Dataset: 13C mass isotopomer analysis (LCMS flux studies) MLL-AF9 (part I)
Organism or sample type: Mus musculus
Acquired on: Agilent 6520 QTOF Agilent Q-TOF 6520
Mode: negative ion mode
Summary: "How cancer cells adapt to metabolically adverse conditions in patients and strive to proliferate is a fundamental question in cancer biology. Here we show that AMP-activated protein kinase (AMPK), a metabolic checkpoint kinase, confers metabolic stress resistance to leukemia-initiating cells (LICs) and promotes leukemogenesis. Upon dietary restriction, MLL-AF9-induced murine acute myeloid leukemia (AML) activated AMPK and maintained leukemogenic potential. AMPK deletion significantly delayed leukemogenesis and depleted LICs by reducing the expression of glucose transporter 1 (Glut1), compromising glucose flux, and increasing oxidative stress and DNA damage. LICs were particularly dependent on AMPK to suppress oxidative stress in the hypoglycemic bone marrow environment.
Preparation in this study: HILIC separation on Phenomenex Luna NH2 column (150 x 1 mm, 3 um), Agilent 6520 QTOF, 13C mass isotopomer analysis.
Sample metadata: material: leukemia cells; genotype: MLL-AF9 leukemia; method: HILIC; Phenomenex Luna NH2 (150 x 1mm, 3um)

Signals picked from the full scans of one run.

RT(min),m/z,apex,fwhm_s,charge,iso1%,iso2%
9.03,773.154,1.3e3,163,-,-,-
9.05,172.062,4.1e3,20,-,-,-
9.05,697.174,1.7e3,175,1,49,-
9.05,466.123,1.6e3,15,-,-,-
9.05,809.529,1.5e3,12,-,-,-
9.05,129.090,1.3e3,27,-,-,-
9.05,189.044,1.2e3,8,-,-,-
9.05,401.111,1.2e3,13,-,-,-
9.06,212.023,3.3e3,27,-,-,-
9.06,365.134,3.0e3,26,-,-,-
9.06,522.281,2.9e3,15,1,32,-
9.06,680.570,2.2e3,168,-,-,-
9.06,248.043,1.6e3,111,-,-,-
9.08,330.079,1.9e3,26,-,-,-
9.08,359.117,1.2e3,32,-,-,-
9.10,322.076,5.4e3,29,-,-,-
9.10,579.076,3.6e3,116,-,-,-
9.10,214.028,2.4e3,24,-,-,-
9.10,289.062,1.6e3,44,-,-,-
9.10,199.070,1.4e3,29,-,-,-
9.10,364.147,1.3e3,19,-,-,-
9.10,157.024,1.2e3,13,-,-,-
9.11,711.319,2.2e3,34,-,-,-
9.11,368.247,2.1e3,15,-,-,-
9.11,767.556,1.5e3,11,-,-,-
9.13,504.097,1.3e3,53,-,-,-
9.15,769.538,1.2e3,32,-,-,-
9.16,660.550,2.9e3,28,-,-,-
9.16,675.492,2.7e3,27,-,-,-
9.16,773.531,1.9e3,142,1,57,-
9.16,321.080,1.8e3,27,-,-,-
9.16,620.437,1.5e3,29,-,-,-
9.16,850.620,1.4e3,8,-,-,-
9.16,157.026,1.3e3,22,-,-,-
9.18,203.101,3.5e3,28,-,-,-
9.18,661.537,3.2e3,33,1,41,22
9.18,633.494,2.6e3,27,-,-,-
9.18,331.103,2.1e3,39,-,-,-
9.18,215.031,1.8e3,31,-,-,-
9.20,763.566,2.3e3,53,-,-,-
9.20,304.063,1.5e3,70,-,-,-
9.20,790.556,1.3e3,37,-,-,-
9.20,254.079,1.3e3,33,-,-,-
9.21,648.468,4.2e3,30,-,-,-
9.21,674.484,3.0e3,27,-,-,-
9.21,289.058,1.9e3,10,-,-,-
9.21,291.097,1.4e3,13,-,-,-
9.21,657.551,1.2e3,15,-,-,-
9.23,520.267,1.9e3,11,1,42,-
9.23,206.047,1.2e3,37,-,-,-
9.25,762.562,3.9e3,154,-,-,-
9.25,701.510,2.4e3,29,-,-,-
9.25,863.557,2.2e3,16,-,-,-
9.25,129.087,1.8e3,14,-,-,-
9.25,840.405,1.8e3,28,-,-,-
9.25,330.919,1.6e3,27,-,-,-
9.26,445.221,1.7e3,14,-,-,-
9.26,520.261,1.6e3,18,-,-,-
9.26,400.053,1.6e3,41,-,-,-
9.26,808.565,1.3e3,55,-,-,-
9.28,846.655,4.1e3,104,-,-,-
9.28,230.112,2.0e3,32,-,-,-
9.28,312.906,1.6e3,19,-,-,-
9.28,677.535,1.3e3,36,-,-,-
9.28,121.029,1.3e3,119,-,-,-
9.28,438.158,1.2e3,25,-,-,-
9.30,329.093,1.8e3,10,-,-,-
9.31,581.074,2.3e3,119,-,-,-
9.31,724.509,1.3e3,26,-,-,-
9.33,219.102,3.0e3,29,-,-,-
9.33,159.076,1.4e3,18,-,-,-
9.33,217.078,1.3e3,7,-,-,-
9.35,874.370,1.3e3,24,-,-,-
9.36,152.995,1.7e3,30,-,-,-
9.38,465.146,3.3e3,16,-,-,-
9.38,913.580,1.7e3,104,-,-,-
9.38,179.053,1.4e3,28,-,-,-
9.38,225.086,1.2e3,48,-,-,-
9.40,130.041,4.4e3,32,-,-,-
9.40,180.056,3.6e3,28,-,-,-
9.40,445.131,2.3e3,164,-,-,-
9.40,217.082,1.6e3,5,-,-,-
9.41,227.200,1.3e3,79,-,-,-
9.41,291.103,1.2e3,5,-,-,-
9.43,445.131,2.3e3,54,-,-,-
9.43,509.226,1.7e3,12,1,41,-
9.45,523.109,1.5e3,47,-,-,-
9.46,443.235,2.5e3,31,-,-,-
9.46,400.178,1.3e3,24,-,-,-
9.46,316.063,1.2e3,9,-,-,-
9.48,119.035,4.6e3,98,-,-,-
9.48,134.060,2.9e3,29,-,-,-
9.48,821.587,2.7e3,27,-,-,-
9.48,956.975,2.0e3,130,-,-,-
9.48,445.222,1.8e3,72,1,32,-
9.48,136.066,1.4e3,23,-,-,-
9.48,657.558,1.2e3,15,-,-,-
9.50,868.408,2.1e3,41,1,64,-
9.50,509.222,1.8e3,31,-,-,-
9.50,517.149,1.5e3,127,-,-,-
9.51,713.186,1.6e3,87,-,-,-
9.51,344.147,1.3e3,27,-,-,-
9.51,823.588,1.3e3,25,-,-,-
9.53,189.004,4.3e3,20,-,-,-
9.53,339.033,1.2e3,7,-,-,-
9.55,288.115,1.3e3,35,-,-,-
9.56,772.524,3.4e3,124,-,-,-
9.56,176.047,1.5e3,17,-,-,-
9.58,95.024,2.9e3,21,-,-,-
9.58,191.001,1.5e3,22,-,-,-
9.58,697.171,1.5e3,46,-,-,-
9.60,229.082,1.3e3,31,-,-,-
9.60,115.028,1.2e3,15,-,-,-
9.60,116.035,1.2e3,25,-,-,-
9.63,741.526,3.5e3,134,-,-,-
9.63,70.030,2.6e3,22,-,-,-
9.65,164.037,2.3e3,32,-,-,-
9.65,330.085,1.8e3,17,-,-,-
9.68,283.265,2.5e3,11,1,26,-
9.68,368.245,2.2e3,119,-,-,-
9.68,189.087,1.9e3,8,-,-,-
9.68,850.641,1.3e3,6,-,-,-
9.70,288.067,1.8e3,140,-,-,-
9.70,862.643,1.6e3,50,-,-,-
9.71,185.056,2.4e3,31,-,-,-
9.71,148.051,1.3e3,28,-,-,-
9.71,998.480,1.2e3,36,-,-,-
9.75,289.060,1.5e3,32,-,-,-
9.75,515.278,1.2e3,28,-,-,-
9.76,465.141,3.4e3,11,-,-,-
9.76,193.037,3.2e3,13,-,-,-
9.76,215.032,1.6e3,12,-,-,-
9.76,249.974,1.3e3,100,-,-,-
9.78,465.151,2.9e3,16,-,-,-
9.78,195.037,1.9e3,26,-,-,-
9.78,580.079,1.7e3,80,-,-,-
9.80,619.433,3.9e3,103,-,-,-
9.80,702.519,1.3e3,96,-,-,-
9.81,660.549,1.8e3,42,-,-,-
9.81,306.073,1.4e3,9,-,-,-
9.83,218.086,2.1e3,7,-,-,-
9.83,248.044,2.1e3,100,-,-,-
9.83,276.049,1.8e3,91,-,-,-
9.83,389.120,1.7e3,29,-,-,-
9.83,523.112,1.3e3,33,-,-,-
9.85,220.092,1.4e3,13,-,-,-
9.85,311.909,1.3e3,31,-,-,-
9.86,189.085,2.1e3,27,-,-,-
9.86,271.155,1.4e3,80,-,-,-
9.86,176.045,1.3e3,17,-,-,-
9.88,423.092,1.8e3,80,-,-,-
9.88,425.094,1.3e3,40,-,-,-
9.90,274.051,3.7e3,94,-,-,-
9.90,344.144,3.1e3,40,-,-,-
9.90,822.581,2.5e3,67,-,-,-
9.90,633.492,2.3e3,79,-,-,-
9.90,263.061,1.2e3,8,-,-,-
9.91,645.449,4.5e3,75,1,44,-
9.91,256.058,3.5e3,11,-,-,-
9.91,763.565,1.6e3,57,-,-,-
9.93,189.080,2.2e3,27,-,-,-
9.93,155.007,1.3e3,27,-,-,-
9.95,330.123,1.6e3,8,-,-,-
9.95,626.250,1.5e3,23,2,80,-
9.95,288.072,1.5e3,8,-,-,-
9.95,197.808,1.2e3,28,-,-,-
9.96,193.040,2.8e3,32,-,-,-
9.96,820.592,1.7e3,12,-,-,-
9.96,823.598,1.3e3,4,-,-,-
9.96,156.065,1.3e3,12,-,-,-
9.98,330.079,2.4e3,18,-,-,-
9.98,699.495,2.0e3,103,-,-,-
9.98,620.438,1.8e3,50,-,-,-
9.98,313.907,1.3e3,36,-,-,-
9.98,333.100,1.3e3,7,-,-,-
10.00,744.552,5.4e3,159,1,49,-
10.00,205.073,1.8e3,26,-,-,-
10.00,466.141,1.6e3,20,-,-,-
10.00,850.638,1.3e3,33,-,-,-
10.00,125.071,1.3e3,33,-,-,-
10.01,210.999,5.0e3,29,-,-,-
10.01,162.042,1.5e3,15,-,-,-
10.03,111.018,3.4e3,25,-,-,-
10.03,347.089,2.3e3,134,1,36,-
10.03,220.095,1.3e3,7,-,-,-
10.05,281.114,1.5e3,27,-,-,-
10.06,296.008,1.8e3,38,-,-,-
10.06,155.059,1.8e3,11,-,-,-
10.06,316.060,1.6e3,14,-,-,-
10.08,129.089,1.4e3,23,-,-,-
10.10,263.071,2.5e3,10,-,-,-
10.10,443.235,2.3e3,6,-,-,-
10.10,463.196,1.3e3,46,-,-,-
10.11,465.142,3.4e3,26,-,-,-
10.11,215.052,3.1e3,12,-,-,-
10.11,517.149,1.5e3,54,-,-,-
10.13,748.524,3.6e3,141,1,52,-
10.13,195.034,1.8e3,64,-,-,-
10.13,784.516,1.3e3,31,-,-,-
10.15,863.563,1.8e3,43,-,-,-
10.15,389.125,1.5e3,12,-,-,-
10.15,671.464,1.3e3,69,-,-,-
10.16,821.585,2.5e3,23,-,-,-
10.16,777.405,1.8e3,16,-,-,-
10.16,137.034,1.6e3,16,-,-,-
10.16,304.063,1.3e3,35,-,-,-
10.18,140.010,2.4e3,17,-,-,-
10.18,111.014,2.2e3,10,-,-,-
10.18,159.844,1.2e3,28,-,-,-
10.20,272.006,2.3e3,20,-,-,-
10.20,793.570,1.3e3,34,-,-,-
10.21,649.471,1.4e3,72,-,-,-
10.23,332.064,3.7e3,16,-,-,-
10.23,757.913,1.5e3,33,-,-,-
10.23,742.529,1.2e3,42,-,-,-
10.23,235.181,1.2e3,13,-,-,-
10.25,263.073,2.7e3,20,-,-,-
10.25,330.101,2.2e3,8,-,-,-
10.26,580.085,1.4e3,11,-,-,-
10.26,776.563,1.2e3,8,-,-,-
10.28,316.065,1.8e3,7,-,-,-
10.28,331.922,1.3e3,16,-,-,-
10.30,820.582,2.3e3,51,-,-,-
10.30,770.536,2.3e3,93,1,59,-
10.30,769.536,1.9e3,87,-,-,-
10.30,515.273,1.3e3,41,-,-,-
10.31,350.108,3.9e3,81,-,-,-
10.31,332.069,3.2e3,38,-,-,-
10.31,389.122,1.6e3,49,-,-,-
10.31,177.033,1.2e3,12,-,-,-
10.33,724.517,2.4e3,99,-,-,-
10.33,215.043,1.8e3,4,-,-,-
10.33,445.134,1.6e3,8,-,-,-
10.33,136.033,1.6e3,20,-,-,-
10.35,390.129,1.6e3,60,-,-,-
10.36,383.113,3.2e3,23,1,37,-
10.36,822.579,2.0e3,49,-,-,-
10.36,111.010,1.9e3,13,-,-,-
10.36,798.548,1.7e3,59,-,-,-
10.38,330.081,2.6e3,18,-,-,-
10.38,137.035,2.4e3,21,-,-,-
10.38,406.158,1.4e3,54,-,-,-
10.38,316.980,1.4e3,42,-,-,-
10.40,239.003,2.7e3,38,-,-,-
10.40,198.953,2.2e3,39,-,-,-
10.40,205.077,1.6e3,14,-,-,-
10.40,584.520,1.2e3,6,-,-,-
10.41,864.579,1.6e3,7,-,-,-
10.43,345.089,5.2e3,158,-,-,-
10.43,768.533,3.9e3,99,-,-,-
10.43,276.931,2.1e3,55,-,-,-
10.43,391.287,2.0e3,82,-,-,-
10.43,620.435,1.6e3,25,-,-,-
10.43,849.551,1.3e3,6,-,-,-
10.46,230.077,1.6e3,14,-,-,-
10.48,205.081,1.9e3,26,-,-,-
10.53,465.145,3.0e3,51,-,-,-
10.53,136.032,1.4e3,21,-,-,-
10.53,680.573,1.3e3,40,-,-,-
10.53,216.096,1.3e3,25,-,-,-
10.53,290.071,1.2e3,9,-,-,-
10.55,242.078,2.1e3,31,-,-,-
10.55,311.910,1.4e3,19,-,-,-
10.55,208.027,1.3e3,36,-,-,-
10.55,431.174,1.3e3,46,-,-,-
10.55,445.228,1.2e3,15,-,-,-
10.56,329.092,3.0e3,59,-,-,-
10.56,317.094,2.0e3,80,-,-,-
10.56,356.992,1.6e3,75,-,-,-
10.56,235.179,1.3e3,7,-,-,-
10.58,331.105,3.4e3,85,-,-,-
10.58,388.131,3.2e3,85,-,-,-
10.58,372.133,1.6e3,91,-,-,-
10.58,466.147,1.3e3,9,-,-,-
10.60,274.051,3.4e3,22,-,-,-
10.60,515.275,1.3e3,39,-,-,-
10.61,432.123,2.0e3,27,-,-,-
10.61,306.074,1.9e3,71,-,-,-
10.61,672.492,1.3e3,85,-,-,-
10.61,129.091,1.3e3,27,-,-,-
10.63,332.075,1.8e3,9,-,-,-
10.63,263.066,1.2e3,6,-,-,-
10.65,863.565,2.6e3,214,-,-,-
10.65,317.099,1.7e3,20,-,-,-
10.66,267.097,1.8e3,38,-,-,-
10.66,423.093,1.6e3,18,-,-,-
10.68,396.140,3.9e3,27,1,25,13
10.68,326.038,1.7e3,18,-,-,-
10.68,812.534,1.4e3,90,-,-,-
10.70,347.093,1.6e3,6,-,-,-
10.70,230.078,1.6e3,18,-,-,-
10.70,466.139,1.4e3,7,-,-,-
10.71,136.031,1.3e3,20,-,-,-
10.73,222.043,1.3e3,18,-,-,-
10.75,271.158,1.3e3,4,-,-,-
10.76,329.093,2.9e3,23,-,-,-
10.76,757.915,2.2e3,19,2,83,-
10.76,159.844,2.0e3,46,-,-,-
10.78,775.903,4.3e3,21,2,87,-
10.78,316.064,1.4e3,27,-,-,-
10.80,761.516,3.3e3,222,-,-,-
10.80,215.032,1.4e3,28,-,-,-
10.81,445.132,1.7e3,49,-,-,-
10.83,819.594,3.3e3,193,-,-,-
10.83,772.504,1.2e3,13,-,-,-
10.85,304.064,1.3e3,6,-,-,-
10.86,877.443,3.5e3,24,2,93,-
10.86,274.051,2.9e3,36,-,-,-
10.86,326.034,1.8e3,29,-,-,-
10.88,307.113,2.5e3,30,-,-,-
10.88,276.047,1.6e3,10,-,-,-
10.88,445.223,1.3e3,19,-,-,-
10.91,210.932,3.9e3,82,-,-,-
10.93,330.082,2.2e3,38,-,-,-
10.95,303.077,1.6e3,66,-,-,-
10.95,271.098,1.6e3,101,-,-,-
10.96,331.918,1.8e3,60,-,-,-
11.00,780.469,1.4e3,10,-,-,-
11.00,271.155,1.2e3,69,-,-,-
11.06,772.488,1.2e3,56,-,-,-
11.10,465.151,2.5e3,14,-,-,-
11.10,329.919,2.0e3,15,-,-,-
11.13,246.050,1.4e3,17,-,-,-
11.16,854.505,2.0e3,112,-,-,-
11.18,152.882,3.1e3,52,-,-,-
11.20,285.098,1.7e3,32,-,-,-
11.20,334.121,1.4e3,15,-,-,-
11.21,345.091,2.3e3,27,-,-,-
11.21,764.529,1.3e3,54,-,-,-
11.23,326.758,2.1e3,31,-,-,-
11.23,328.755,1.7e3,33,-,-,-
11.23,406.153,1.3e3,12,-,-,-
11.26,617.238,1.4e3,76,-,-,-
11.28,465.151,2.0e3,14,-,-,-
11.28,780.476,1.8e3,70,-,-,-
11.30,266.802,4.6e3,43,-,-,-
11.30,116.972,3.5e3,46,-,-,-
11.30,142.020,1.7e3,41,-,-,-
11.30,208.844,1.2e3,48,-,-,-
11.31,272.793,1.9e3,42,-,-,-
11.31,118.969,1.6e3,34,-,-,-
11.31,442.675,1.3e3,34,-,-,-
11.33,852.505,2.5e3,107,1,47,-
11.33,210.841,1.7e3,42,-,-,-
11.33,502.630,1.2e3,31,-,-,-
11.35,270.797,4.9e3,44,-,-,-
11.35,444.673,1.6e3,36,-,-,-
11.35,154.880,1.4e3,40,-,-,-
11.36,331.918,2.2e3,118,-,-,-
11.38,136.891,1.2e3,40,-,-,-
11.40,94.924,3.1e3,51,-,-,-
11.40,334.126,2.4e3,17,-,-,-
11.43,292.889,1.3e3,24,-,-,-
11.45,332.915,4.0e3,138,-,-,-
11.45,210.968,1.3e3,21,-,-,-
11.51,331.099,1.5e3,14,-,-,-
11.51,326.036,1.3e3,12,-,-,-
11.53,958.972,1.3e3,26,-,-,-
11.53,195.810,1.2e3,77,-,-,-
11.55,165.040,2.0e3,12,-,-,-
11.55,215.031,1.4e3,30,-,-,-
11.60,465.151,2.1e3,17,-,-,-
11.61,285.098,1.6e3,22,-,-,-
11.63,331.102,2.1e3,23,-,-,-
11.63,406.157,1.3e3,104,-,-,-
11.65,249.031,5.3e3,25,-,-,-
11.66,303.001,1.4e3,6,-,-,-
11.68,191.066,3.8e3,9,1,18,-
11.70,674.195,1.3e3,44,-,-,-
11.71,364.887,1.5e3,32,-,-,-
11.73,233.076,3.0e3,7,-,-,-
11.73,232.092,1.8e3,6,-,-,-
11.73,298.028,1.3e3,12,-,-,-
11.73,822.580,1.2e3,31,-,-,-
11.75,299.022,4.7e3,11,1,19,-
11.75,179.055,2.7e3,9,-,-,-
11.76,391.287,1.5e3,125,-,-,-
11.76,798.539,1.4e3,55,-,-,-
11.78,331.099,1.9e3,13,-,-,-
11.78,292.891,1.8e3,81,-,-,-
11.78,433.187,1.2e3,12,-,-,-
11.80,259.920,4.7e3,143,-,-,-
11.81,864.568,1.5e3,209,-,-,-
11.85,1066.323,1.3e3,23,1,54,53
11.91,260.918,3.3e3,154,-,-,-
11.93,669.456,2.5e3,16,1,43,28
11.93,315.112,1.2e3,49,-,-,-
11.95,210.931,4.1e3,51,-,-,-
11.95,312.110,3.1e3,6,-,-,-
12.01,331.103,1.9e3,17,-,-,-
12.03,299.022,3.1e3,10,-,-,-
12.05,844.598,1.6e3,84,-,-,-
12.05,285.100,1.3e3,8,-,-,-
12.05,287.051,1.2e3,11,-,-,-
12.06,326.063,5.3e3,7,-,-,-
12.06,328.059,2.2e3,8,-,-,-
12.08,465.147,1.9e3,17,-,-,-
12.08,487.277,1.3e3,18,-,-,-
12.08,270.795,1.3e3,12,-,-,-
12.08,445.136,1.3e3,27,-,-,-
